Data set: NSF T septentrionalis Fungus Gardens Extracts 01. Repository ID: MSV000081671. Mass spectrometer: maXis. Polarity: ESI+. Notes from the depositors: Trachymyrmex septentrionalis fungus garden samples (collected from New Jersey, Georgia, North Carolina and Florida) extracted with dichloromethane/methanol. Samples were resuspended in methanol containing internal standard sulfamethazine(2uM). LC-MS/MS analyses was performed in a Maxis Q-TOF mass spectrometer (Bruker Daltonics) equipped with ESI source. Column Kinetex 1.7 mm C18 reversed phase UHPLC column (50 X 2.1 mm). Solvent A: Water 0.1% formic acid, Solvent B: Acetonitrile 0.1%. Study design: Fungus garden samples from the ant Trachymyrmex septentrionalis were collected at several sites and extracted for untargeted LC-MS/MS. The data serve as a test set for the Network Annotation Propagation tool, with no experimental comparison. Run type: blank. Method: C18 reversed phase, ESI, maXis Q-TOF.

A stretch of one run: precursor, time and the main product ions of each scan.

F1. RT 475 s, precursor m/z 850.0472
179.124; 15
265.956; 11
275.111; 8
294.257; 12
313.219; 8
355.064; 10
375.283; 11
426.681; 7
460.274; 11
485.862; 8
511.421; 8
521.314; 8
538.155; 9
628.830; 10
660.920; 6
665.428; 7
665.624; 8
694.223; 10
729.129; 8
739.432; 11
748.145; 10
790.153; 7
807.639; 7
808.001; 100
808.458; 8
809.005; 25
847.350; 10
848.520; 11

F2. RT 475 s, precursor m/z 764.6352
175.083; 13
184.072; 18
218.941; 10
239.235; 11
256.820; 14
322.142; 10
352.285; 14
368.756; 10
420.363; 10
484.417; 11
487.096; 12
488.111; 11
489.993; 11
498.384; 11
499.375; 12
499.845; 11
502.407; 28
503.422; 17
548.617; 12
576.510; 10
577.516; 15
594.534; 15
637.156; 10
670.728; 10
691.888; 12
749.476; 12
762.624; 14
764.633; 100

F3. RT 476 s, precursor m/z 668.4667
201.980; 11
228.954; 9
253.082; 11
284.250; 10
303.018; 8
337.088; 14
343.194; 16
365.148; 15
367.321; 9
382.044; 9
414.246; 8
430.068; 9
433.306; 9
504.331; 10
527.766; 11
591.430; 12
604.999; 14
610.356; 12
632.442; 40
632.522; 10
633.448; 13
641.815; 11
645.540; 7
650.451; 100
651.444; 31
652.476; 9
652.653; 10

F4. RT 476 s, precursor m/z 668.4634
241.037; 9
249.942; 7
280.924; 6
296.336; 7
370.722; 9
380.271; 7
380.916; 8
382.235; 6
401.243; 8
406.175; 8
407.247; 8
413.366; 8
414.270; 5
425.194; 9
439.040; 7
439.322; 6
453.277; 16
463.174; 7
475.008; 7
493.270; 7
563.503; 7
577.507; 6
632.429; 42
650.455; 100
651.454; 12
652.453; 6
665.559; 11
666.620; 7

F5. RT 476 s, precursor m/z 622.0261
255.057; 12
267.265; 6
289.934; 7
299.269; 7
350.899; 7
368.171; 7
390.663; 7
442.337; 8
457.301; 5
458.979; 6
469.052; 8
479.007; 12
485.219; 12
495.195; 7
500.331; 10
522.350; 5
539.979; 13
602.031; 12
604.535; 9
622.025; 100

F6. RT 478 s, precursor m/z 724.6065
212.151; 7
233.056; 10
263.228; 9
298.927; 10
322.274; 16
376.211; 16
417.268; 13
424.082; 16
432.058; 12
460.353; 15
474.087; 7
474.367; 9
477.401; 13
480.900; 14
490.352; 10
500.382; 9
503.136; 7
503.397; 9
539.982; 17
551.494; 12
552.535; 9
571.412; 14
580.731; 10
595.347; 10
650.499; 9
691.046; 10
701.465; 9
724.606; 100

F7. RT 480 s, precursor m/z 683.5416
219.054; 6
304.872; 6
313.190; 6
336.080; 5
344.179; 3
353.155; 11
353.264; 100
354.271; 36
354.786; 5
355.264; 6
360.913; 5
370.314; 4
372.993; 7
376.314; 5
382.888; 5
410.287; 6
461.961; 7
531.163; 4
551.210; 4
557.125; 5
561.547; 5
562.484; 4
563.497; 7
585.469; 5
629.072; 5
647.368; 4
680.422; 4
681.578; 6

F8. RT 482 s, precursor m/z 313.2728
207.032; 20
208.025; 5
209.012; 13
212.008; 4
225.044; 67
226.047; 13
227.018; 6
227.042; 9
228.031; 4
242.143; 4
248.990; 25
250.985; 12
265.019; 27
265.059; 5
266.020; 16
266.999; 57
268.000; 23
268.995; 11
281.051; 22
283.029; 100
283.124; 4
284.030; 23
285.029; 26
299.061; 46
300.064; 14
301.056; 10
302.078; 4
304.012; 3

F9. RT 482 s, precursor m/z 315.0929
191.002; 4
207.031; 6
209.044; 5
213.006; 5
223.051; 4
225.044; 37
226.042; 17
227.023; 16
227.043; 15
245.031; 7
248.989; 16
249.991; 9
265.018; 30
266.021; 12
266.999; 49
267.998; 19
268.984; 6
270.988; 5
273.991; 4
281.054; 13
282.052; 7
283.030; 100
284.035; 33
285.024; 13
299.061; 74
300.061; 19
301.062; 10
313.323; 6

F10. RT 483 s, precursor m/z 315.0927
192.979; 6
198.971; 6
207.032; 18
211.005; 9
223.023; 11
225.041; 26
226.044; 8
227.041; 8
229.002; 6
245.029; 4
248.990; 18
253.002; 7
265.019; 54
266.026; 14
267.003; 75
268.005; 46
268.977; 11
270.961; 13
281.049; 16
282.056; 8
283.032; 100
284.028; 38
285.013; 16
299.063; 69
300.060; 19
301.005; 6
301.054; 21
303.058; 4

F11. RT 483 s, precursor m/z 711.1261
223.064; 12
258.054; 11
287.012; 13
335.132; 14
347.017; 11
353.262; 10
359.022; 12
370.102; 10
373.100; 15
376.093; 12
402.977; 14
411.186; 12
419.220; 11
433.186; 10
450.834; 12
456.176; 17
470.307; 11
470.350; 11
475.102; 14
533.269; 12
549.472; 10
589.188; 12
602.911; 12
654.477; 10
684.888; 15
708.417; 10
709.015; 14
711.129; 100

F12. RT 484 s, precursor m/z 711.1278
183.118; 9
197.228; 10
223.061; 9
297.992; 6
314.270; 6
317.245; 7
327.154; 11
337.098; 9
357.073; 9
360.017; 8
361.017; 7
362.962; 11
363.025; 12
371.300; 7
416.028; 6
418.032; 9
441.247; 7
453.196; 7
456.101; 6
473.388; 11
474.381; 8
491.347; 7
506.086; 11
516.086; 7
606.099; 11
654.483; 7
708.544; 7
711.129; 100

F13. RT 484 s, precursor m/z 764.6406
236.141; 12
273.107; 12
311.146; 10
314.280; 8
338.283; 9
356.072; 8
356.868; 9
383.303; 8
405.172; 10
482.381; 11
498.381; 37
500.410; 14
501.413; 8
502.414; 48
503.409; 15
510.808; 8
514.225; 11
549.330; 10
568.212; 10
577.527; 13
604.557; 12
662.492; 10
749.604; 9
761.506; 8
761.606; 8
762.617; 64
762.672; 12
764.637; 100

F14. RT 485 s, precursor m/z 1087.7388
194.096; 15
221.997; 12
261.043; 14
299.281; 15
300.257; 14
420.745; 12
422.104; 26
522.463; 14
522.599; 16
523.466; 36
535.485; 12
537.490; 18
599.486; 15
613.012; 14
666.639; 100
667.636; 43
668.632; 14
686.446; 15
826.523; 10
860.464; 14
924.869; 12
997.401; 10
1006.039; 11
1042.120; 13
1055.402; 10
1073.715; 22
1084.731; 12
1085.684; 13

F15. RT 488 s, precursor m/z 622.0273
231.089; 12
234.968; 15
265.157; 10
270.977; 12
289.946; 13
301.284; 11
337.207; 18
351.272; 10
351.301; 6
360.241; 14
382.358; 9
410.322; 10
411.168; 11
415.895; 8
433.274; 12
437.130; 14
470.275; 11
472.212; 17
476.003; 10
477.970; 9
557.915; 7
600.518; 5
620.402; 8
622.029; 100

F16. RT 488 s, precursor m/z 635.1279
196.978; 11
224.076; 13
225.049; 12
259.168; 10
275.066; 11
281.052; 8
282.056; 9
286.013; 10
289.100; 8
297.022; 11
299.054; 9
300.062; 7
301.062; 14
302.051; 8
338.080; 9
342.019; 12
343.258; 12
350.983; 11
356.074; 16
357.063; 16
493.412; 11
495.411; 7
579.993; 11
593.651; 7
615.066; 11
632.483; 13
633.460; 12
635.130; 100

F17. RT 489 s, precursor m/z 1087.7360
255.186; 14
299.253; 12
342.147; 14
422.097; 34
422.691; 17
447.196; 12
470.260; 16
523.458; 34
524.475; 16
535.455; 13
535.523; 12
536.490; 13
536.537; 17
575.209; 12
575.503; 12
623.451; 13
662.393; 11
666.641; 98
666.759; 14
667.640; 100
668.650; 15
669.644; 17
739.112; 11
740.008; 12
780.578; 11
808.585; 19
941.467; 16
1013.551; 14

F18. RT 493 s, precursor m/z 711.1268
180.898; 3
237.160; 4
284.050; 3
299.069; 4
303.046; 2
343.025; 4
355.063; 2
358.055; 4
359.018; 4
359.068; 3
360.018; 3
361.022; 5
406.097; 4
414.140; 3
417.027; 8
429.085; 3
441.258; 3
456.377; 4
459.365; 2
545.332; 3
555.306; 3
571.240; 2
613.454; 3
673.516; 4
693.122; 3
707.499; 4
708.538; 8
711.130; 100

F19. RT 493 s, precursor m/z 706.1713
223.063; 49
224.063; 25
225.049; 27
268.978; 30
281.055; 39
285.012; 51
299.060; 37
301.052; 21
326.964; 20
327.968; 19
341.014; 20
344.977; 33
355.070; 77
357.050; 71
359.028; 100
360.027; 32
361.023; 35
371.185; 22
415.038; 58
416.038; 34
417.029; 27
419.996; 22
421.007; 18
433.045; 20
435.324; 16
476.996; 21
563.549; 16
690.534; 20

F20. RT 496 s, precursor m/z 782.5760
184.072; 100
185.073; 8
207.998; 11
222.998; 13
239.081; 8
256.973; 15
278.180; 8
337.125; 9
346.157; 9
361.194; 6
383.189; 8
400.371; 8
424.981; 6
432.691; 6
471.271; 6
478.955; 6
515.328; 7
597.503; 8
599.503; 9
655.374; 7
666.494; 7
666.619; 6
699.571; 7
742.649; 6
757.067; 10
779.434; 6
779.507; 11
780.567; 7

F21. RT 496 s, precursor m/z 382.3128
201.134; 17
274.073; 12
291.223; 11
300.239; 14
363.315; 20
364.355; 16
382.310; 100

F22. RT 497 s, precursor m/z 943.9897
184.076; 10
280.261; 9
282.282; 8
349.019; 10
353.312; 7
429.939; 7
437.019; 8
457.205; 9
495.987; 12
532.161; 10
550.485; 12
556.955; 10
617.517; 12
634.608; 7
643.546; 7
646.614; 9
655.893; 16
664.609; 9
682.634; 100
683.643; 35
684.634; 14
686.627; 9
758.593; 10
849.327; 11
881.481; 10
899.587; 7
924.657; 10
944.003; 16

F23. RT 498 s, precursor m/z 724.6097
184.076; 11
207.098; 14
257.940; 14
301.310; 14
334.799; 12
337.104; 11
358.747; 16
391.117; 10
394.240; 11
443.357; 12
454.317; 11
460.363; 36
474.382; 54
475.200; 10
479.199; 15
482.396; 12
486.381; 19
537.483; 12
549.487; 10
551.506; 21
577.383; 11
603.531; 11
604.518; 12
666.460; 12
694.973; 13
708.631; 12
722.603; 11
724.605; 100

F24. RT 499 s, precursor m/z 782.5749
176.149; 6
184.010; 6
184.071; 100
256.951; 7
299.256; 6
301.896; 8
339.288; 7
355.035; 7
355.736; 8
375.326; 7
396.987; 5
495.326; 5
496.241; 10
512.989; 6
569.021; 9
573.487; 5
574.002; 8
577.506; 7
578.533; 5
585.800; 8
603.047; 4
607.357; 6
616.793; 5
656.495; 5
665.233; 6
702.902; 5
772.382; 10
780.564; 6

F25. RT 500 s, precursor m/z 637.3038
213.096; 16
252.083; 15
267.999; 14
310.763; 13
311.292; 22
319.260; 11
337.015; 12
337.106; 17
346.261; 13
393.082; 49
394.104; 23
395.089; 15
405.058; 13
441.943; 12
469.103; 17
470.117; 10
483.312; 10
516.292; 10
525.175; 71
526.190; 11
526.213; 14
537.369; 10
565.202; 10
573.119; 10
581.241; 100
582.257; 17
596.058; 12
619.125; 9

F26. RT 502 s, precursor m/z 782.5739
184.073; 100
184.116; 6
186.100; 7
207.995; 6
241.157; 7
261.885; 8
263.234; 9
282.226; 13
313.272; 7
349.934; 9
359.227; 8
373.269; 8
393.260; 6
398.938; 7
406.134; 9
445.767; 11
447.544; 8
473.274; 8
490.049; 8
573.484; 7
577.530; 6
589.006; 9
600.495; 11
695.461; 8
699.565; 11
741.430; 8
779.814; 7
780.572; 7

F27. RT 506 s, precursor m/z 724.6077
231.104; 11
234.226; 8
236.155; 13
288.127; 13
294.163; 9
305.937; 13
313.280; 13
337.108; 10
357.269; 9
442.358; 8
460.367; 34
474.266; 8
474.395; 10
475.383; 12
477.173; 8
486.358; 9
500.402; 9
501.383; 8
530.375; 8
574.374; 15
603.553; 9
623.514; 7
658.947; 8
663.405; 8
696.683; 10
702.658; 7
721.196; 9
724.606; 100

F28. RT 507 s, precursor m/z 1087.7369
275.049; 4
384.709; 4
398.437; 5
409.267; 5
422.060; 4
422.102; 15
436.208; 4
523.470; 4
630.830; 4
636.623; 5
664.643; 5
666.640; 100
667.642; 68
668.659; 15
680.673; 4
684.657; 5
758.592; 6
786.622; 5
788.376; 5
836.020; 4
866.947; 5
900.408; 4
938.987; 4
945.522; 4
976.461; 4
1025.305; 4
1040.430; 4
1087.729; 8

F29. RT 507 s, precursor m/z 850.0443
299.257; 15
311.113; 10
314.886; 11
340.333; 9
345.983; 14
373.186; 10
428.695; 7
430.966; 8
461.361; 10
463.324; 13
575.494; 13
583.922; 9
585.197; 13
615.495; 12
617.064; 9
675.598; 15
692.198; 9
702.908; 12
715.413; 9
717.429; 12
731.527; 8
748.486; 10
783.516; 10
795.525; 8
797.468; 10
807.997; 100
829.978; 11
846.526; 13

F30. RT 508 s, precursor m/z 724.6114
170.151; 8
232.084; 14
236.146; 9
254.207; 8
266.169; 11
299.037; 9
301.024; 10
314.060; 10
337.103; 13
378.675; 9
388.250; 9
440.323; 8
455.053; 12
460.092; 10
460.355; 9
461.365; 12
474.376; 9
500.393; 8
507.238; 9
523.495; 10
547.369; 11
576.511; 14
601.528; 9
625.508; 19
687.996; 8
695.634; 9
721.487; 11
724.603; 100

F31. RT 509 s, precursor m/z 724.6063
186.114; 11
229.120; 12
236.147; 10
250.183; 17
325.102; 7
326.235; 10
337.111; 27
338.116; 14
429.151; 10
430.696; 8
457.363; 8
460.361; 22
469.369; 11
474.380; 8
475.385; 8
486.413; 9
531.341; 8
551.481; 9
552.972; 8
563.496; 15
576.501; 10
664.394; 8
685.442; 8
687.413; 8
704.503; 7
708.582; 9
713.396; 9
724.609; 100

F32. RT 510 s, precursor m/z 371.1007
225.045; 6
265.019; 12
266.999; 31
267.999; 4
268.985; 23
269.975; 10
281.053; 13
283.039; 8
285.008; 100
286.011; 26
287.003; 7
299.063; 33
300.057; 9
301.075; 16
303.018; 8
313.117; 12
318.073; 4
324.321; 5
329.840; 6
355.069; 7

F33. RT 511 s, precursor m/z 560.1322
223.063; 6
224.063; 4
225.048; 7
225.065; 6
226.044; 7
226.066; 5
228.040; 6
229.028; 4
266.998; 4
268.004; 4
272.970; 5
275.950; 4
281.058; 4
284.063; 3
286.007; 6
287.005; 11
288.016; 7
288.998; 5
301.063; 16
302.060; 10
304.063; 5
305.044; 3
356.069; 6
357.072; 9
358.065; 19
359.065; 8
360.062; 7
560.131; 100

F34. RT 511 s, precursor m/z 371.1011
225.045; 5
250.976; 5
265.024; 5
266.999; 45
268.007; 8
268.977; 48
269.984; 10
270.955; 4
281.048; 21
283.030; 16
285.010; 100
286.008; 22
287.012; 6
288.005; 9
288.964; 5
299.061; 41
300.062; 13
301.048; 3
302.056; 3
303.025; 17
304.017; 5
339.042; 4
357.061; 4

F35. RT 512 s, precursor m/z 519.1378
207.028; 12
223.065; 11
223.179; 11
225.042; 29
226.046; 11
227.046; 14
265.019; 19
281.052; 29
282.049; 22
283.030; 24
299.062; 100
299.098; 20
300.064; 37
301.065; 26
302.066; 11
304.978; 10
325.886; 10
326.961; 30
329.015; 11
344.977; 39
345.970; 12
346.967; 12
355.059; 10
360.033; 25
362.986; 11
416.036; 11
516.352; 10
517.250; 16

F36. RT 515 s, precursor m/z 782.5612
184.074; 100
184.099; 11
185.083; 14
185.130; 5
198.857; 4
208.001; 11
239.122; 5
334.157; 5
343.015; 6
374.357; 6
381.300; 8
406.326; 4
416.034; 11
417.288; 6
418.992; 5
423.225; 4
428.255; 5
438.209; 6
445.284; 5
505.348; 6
515.319; 6
520.347; 8
522.351; 6
523.484; 5
551.509; 4
699.545; 5
722.516; 6
751.439; 6

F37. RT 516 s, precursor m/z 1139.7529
184.073; 16
239.244; 11
274.966; 14
311.265; 12
325.273; 42
413.264; 16
440.882; 15
469.286; 13
536.471; 15
549.501; 10
559.332; 11
563.502; 100
564.513; 39
573.216; 20
575.495; 18
577.515; 21
588.256; 14
603.950; 10
617.210; 9
744.411; 10
760.531; 12
778.552; 15
855.555; 9
1064.496; 9
1113.844; 9
1122.846; 11
1135.684; 19
1136.885; 11

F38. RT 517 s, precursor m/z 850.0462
203.129; 22
245.083; 15
257.127; 15
275.112; 27
311.103; 8
371.107; 13
503.085; 20
525.045; 10
559.513; 9
560.121; 11
575.515; 25
603.529; 12
606.038; 11
615.495; 10
646.052; 16
647.990; 10
653.285; 15
659.916; 18
682.637; 11
688.358; 10
730.495; 12
787.459; 11
791.325; 16
808.002; 100
809.059; 11
810.016; 10
846.125; 12
847.738; 10

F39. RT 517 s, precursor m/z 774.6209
184.087; 16
185.078; 14
216.139; 11
265.241; 10
270.156; 10
281.065; 11
322.238; 13
325.280; 12
331.758; 15
390.135; 13
392.071; 15
398.041; 11
432.701; 17
462.857; 15
469.361; 10
483.336; 11
496.961; 10
536.942; 10
564.212; 13
576.500; 12
657.401; 13
685.538; 14
694.016; 18
731.519; 12
739.417; 37
742.435; 14
772.628; 11
774.630; 100

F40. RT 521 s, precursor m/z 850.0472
213.999; 14
245.102; 11
247.051; 11
256.952; 11
274.011; 12
275.125; 21
289.025; 11
299.246; 10
357.073; 13
365.212; 20
395.654; 22
413.819; 18
482.395; 13
568.396; 15
573.518; 20
575.521; 13
576.448; 11
584.324; 12
605.538; 15
645.233; 13
650.369; 13
720.280; 10
808.008; 100
808.562; 11
808.983; 22
840.505; 21
846.341; 10
846.611; 18

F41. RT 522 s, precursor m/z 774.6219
184.070; 21
184.894; 12
200.913; 12
204.181; 16
228.135; 13
300.258; 11
343.045; 11
399.407; 10
403.246; 11
409.258; 12
432.700; 17
475.236; 20
487.060; 12
494.491; 15
499.393; 11
507.296; 16
578.531; 12
579.875; 12
595.460; 10
603.533; 10
655.407; 11
685.536; 28
686.571; 16
698.590; 14
701.410; 12
738.372; 14
771.629; 11
774.626; 100

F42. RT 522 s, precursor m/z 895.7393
174.147; 12
241.080; 10
245.220; 10
258.815; 13
265.026; 15
315.275; 11
335.342; 14
358.004; 10
389.254; 15
402.734; 9
428.116; 9
467.361; 13
485.258; 14
577.526; 25
583.274; 11
617.550; 9
659.400; 14
695.461; 11
713.002; 13
721.487; 10
737.608; 9
779.492; 16
783.614; 10
789.522; 9
832.771; 12
839.694; 11
893.682; 15
895.739; 100

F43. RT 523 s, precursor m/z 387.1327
225.043; 6
227.038; 11
233.072; 8
242.956; 16
265.039; 5
266.824; 9
266.991; 5
281.050; 26
282.054; 8
283.028; 28
284.032; 9
285.006; 6
289.985; 5
299.060; 100
300.061; 16
301.066; 19
360.861; 6
370.282; 11

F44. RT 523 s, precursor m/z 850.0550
210.108; 8
256.962; 7
300.262; 9
319.145; 8
344.232; 8
344.974; 7
355.070; 8
445.066; 8
466.264; 7
467.220; 7
476.802; 7
513.405; 7
565.910; 9
594.407; 11
601.583; 7
667.648; 8
690.641; 11
714.997; 7
719.470; 8
749.492; 7
788.561; 8
788.636; 7
790.482; 12
806.857; 9
808.000; 100
808.999; 13
846.729; 8
847.130; 9

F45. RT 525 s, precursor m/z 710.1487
224.060; 16
268.121; 9
278.258; 9
285.146; 10
300.070; 15
302.058; 18
317.209; 9
358.076; 8
358.961; 8
361.019; 8
375.096; 8
427.013; 8
430.270; 9
431.002; 8
431.102; 8
442.109; 11
446.351; 12
472.358; 8
538.493; 8
559.454; 10
594.381; 8
601.255; 9
643.022; 8
668.384; 8
690.528; 20
693.542; 10
708.546; 14
710.153; 100

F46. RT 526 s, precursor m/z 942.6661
256.142; 8
280.259; 12
306.919; 9
337.354; 10
403.268; 10
443.236; 14
522.461; 8
549.493; 37
550.505; 11
551.828; 9
576.523; 9
587.541; 9
588.578; 9
613.461; 11
634.344; 10
642.071; 10
646.625; 9
664.624; 18
666.625; 10
668.650; 9
675.501; 9
682.638; 100
683.637; 63
684.662; 11
766.473; 12
810.607; 9
824.438; 11
905.389; 10

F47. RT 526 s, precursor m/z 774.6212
184.073; 29
199.152; 18
265.247; 11
270.801; 13
283.035; 12
293.118; 12
350.259; 11
360.042; 14
379.213; 10
386.264; 16
411.237; 14
415.248; 20
420.163; 10
430.698; 12
458.235; 10
513.358; 12
558.004; 11
575.519; 15
607.424; 15
685.526; 25
686.544; 11
694.029; 19
698.568; 17
700.602; 15
739.416; 11
760.630; 11
773.116; 12
774.619; 100

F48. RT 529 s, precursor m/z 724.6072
239.236; 11
256.819; 12
274.240; 10
314.225; 9
316.854; 13
365.103; 11
366.727; 14
380.358; 13
401.261; 15
403.682; 10
442.350; 11
460.359; 22
461.951; 10
467.369; 11
471.311; 13
500.404; 25
531.328; 12
548.277; 16
561.487; 12
565.183; 10
577.545; 9
589.366; 11
603.537; 9
625.510; 11
721.490; 9
722.485; 13
722.546; 15
724.603; 100

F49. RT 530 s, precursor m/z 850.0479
192.135; 9
211.136; 8
217.020; 7
227.108; 8
246.088; 15
249.098; 12
302.147; 8
355.071; 7
356.071; 8
369.118; 8
445.112; 8
461.124; 7
494.286; 13
550.137; 10
552.158; 8
559.432; 7
566.233; 7
575.518; 8
580.520; 8
606.492; 9
712.464; 13
775.086; 9
788.608; 7
789.671; 8
807.999; 100
809.016; 11
810.050; 7
813.450; 10

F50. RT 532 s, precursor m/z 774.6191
184.071; 15
251.235; 12
254.043; 10
337.149; 15
349.261; 9
384.075; 12
402.223; 10
411.247; 12
458.240; 10
466.138; 10
502.926; 10
537.484; 11
541.189; 13
592.543; 11
621.351; 12
632.116; 9
683.351; 11
685.525; 12
687.531; 11
693.984; 27
698.561; 16
703.377; 9
725.348; 9
744.404; 18
772.078; 12
772.123; 13
772.603; 21
774.622; 100

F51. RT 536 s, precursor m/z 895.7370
220.106; 8
224.172; 8
245.215; 10
292.061; 9
299.256; 8
319.226; 17
381.260; 8
401.327; 8
429.300; 9
551.384; 8
555.299; 10
556.828; 13
589.583; 11
601.531; 8
602.523; 14
603.532; 16
613.485; 14
615.490; 9
616.265; 8
660.973; 8
673.541; 12
723.464; 9
760.516; 9
808.026; 8
811.603; 10
842.501; 8
892.768; 8
895.737; 100
